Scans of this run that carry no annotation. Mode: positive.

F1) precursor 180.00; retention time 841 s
strong (>30%): 73.031

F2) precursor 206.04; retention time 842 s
strong (>30%): 120.051 124.084 160.098
medium (5-30%): 67.056 73.030

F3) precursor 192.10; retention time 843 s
strong (>30%): 126.975 133.074

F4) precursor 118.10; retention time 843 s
strong (>30%): 58.065 59.073
medium (5-30%): 59.930 61.926 72.937 76.933

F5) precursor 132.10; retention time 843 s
strong (>30%): 62.928 103.955
medium (5-30%): 63.928

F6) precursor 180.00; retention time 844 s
strong (>30%): 108.077
medium (5-30%): 107.086

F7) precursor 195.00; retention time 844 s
strong (>30%): 77.038 93.033 95.048 121.028 149.060 167.072
medium (5-30%): 65.039 119.089 121.068 123.080 135.122 163.076 177.090
weak (<5%): 81.068 107.091 139.040 165.068 165.079 177.130

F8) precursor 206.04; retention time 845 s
strong (>30%): 124.087
medium (5-30%): 122.970 123.080

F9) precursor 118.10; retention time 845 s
strong (>30%): 58.065
medium (5-30%): 58.948 59.073 59.927 61.929 76.931 98.965

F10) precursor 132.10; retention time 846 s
strong (>30%): 62.928
medium (5-30%): 61.929 90.903 103.956
weak (<5%): 63.932

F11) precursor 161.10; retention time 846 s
strong (>30%): 115.048 119.086 133.065 145.066
medium (5-30%): 105.070

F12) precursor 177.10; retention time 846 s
strong (>30%): 91.056 94.900 135.929 149.024 159.087
medium (5-30%): 59.929 65.037 95.090 115.051 121.034 121.105 144.094
weak (<5%): 57.935

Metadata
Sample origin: Mus musculus
Instrument: ABI Sciex 5600 TripleTOF
Run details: material: serum; genotype: Ahr knockout (Ahr-/-); treatment: none (chow diet); chromatography: Reversed phase; ACQUITY UPLC BEH C18 (100 x 2.1mm,1.7um)
Study: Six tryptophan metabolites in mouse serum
